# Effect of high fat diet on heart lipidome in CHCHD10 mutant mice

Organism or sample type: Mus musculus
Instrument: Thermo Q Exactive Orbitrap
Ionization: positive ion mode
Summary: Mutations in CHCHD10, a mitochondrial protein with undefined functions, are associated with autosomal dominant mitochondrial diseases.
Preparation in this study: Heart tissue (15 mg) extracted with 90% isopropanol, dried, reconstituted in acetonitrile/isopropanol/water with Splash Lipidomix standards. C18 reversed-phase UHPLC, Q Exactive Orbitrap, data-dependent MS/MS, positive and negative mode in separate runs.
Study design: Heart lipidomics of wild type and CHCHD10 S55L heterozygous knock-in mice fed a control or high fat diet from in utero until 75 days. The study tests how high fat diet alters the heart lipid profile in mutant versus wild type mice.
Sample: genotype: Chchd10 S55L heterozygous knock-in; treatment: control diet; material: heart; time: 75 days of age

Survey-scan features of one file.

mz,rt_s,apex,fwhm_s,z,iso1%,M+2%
416.336,298,2.3e6,13,1,26,3
337.273,298,2.0e6,10,1,23,3
509.287,298,7.4e5,8,1,30,6
531.269,298,5.4e5,10,1,30,-
491.276,298,2.4e5,7,1,31,-
553.251,298,2.1e5,7,1,32,-
468.307,301,1.8e6,8,1,20,5
516.305,301,2.2e5,8,1,32,-
590.320,302,2.1e6,7,1,34,9
363.288,302,1.3e6,8,1,23,2
623.318,302,9.2e5,8,1,33,9
606.293,302,5.7e5,7,1,43,14
645.300,302,5.5e5,8,1,36,-
605.308,302,3.1e5,7,-,-,-
398.326,303,1.8e6,10,1,30,3
422.325,303,7.9e5,8,1,32,3
572.297,308,4.0e5,10,1,44,9
468.389,309,2.0e5,14,1,31,-
655.314,310,4.9e5,7,1,37,-
509.286,312,4.2e5,10,1,38,-
332.330,312,3.8e5,8,1,21,-
531.269,312,2.5e5,7,-,-,-
512.415,312,2.0e5,17,-,-,-
491.276,313,4.4e5,7,-,-,-
590.320,314,2.0e6,7,1,36,8
606.294,314,7.0e5,7,1,36,-
1069.623,314,3.4e5,5,-,-,-
628.290,314,2.4e5,6,-,-,-
634.307,314,2.3e5,6,-,-,-
1091.604,314,2.3e5,5,-,-,-
686.278,314,2.0e5,7,-,-,-
416.372,314,1.9e5,25,-,-,-
548.273,315,3.2e6,8,1,31,7
582.294,315,2.9e6,7,1,38,12
596.333,315,1.4e6,9,1,35,7
385.273,315,1.2e6,7,1,27,-
570.256,315,7.5e5,7,1,26,-
564.248,315,5.9e5,7,1,35,-
1051.576,315,4.0e5,5,1,60,-
651.298,315,2.9e5,7,-,-,-
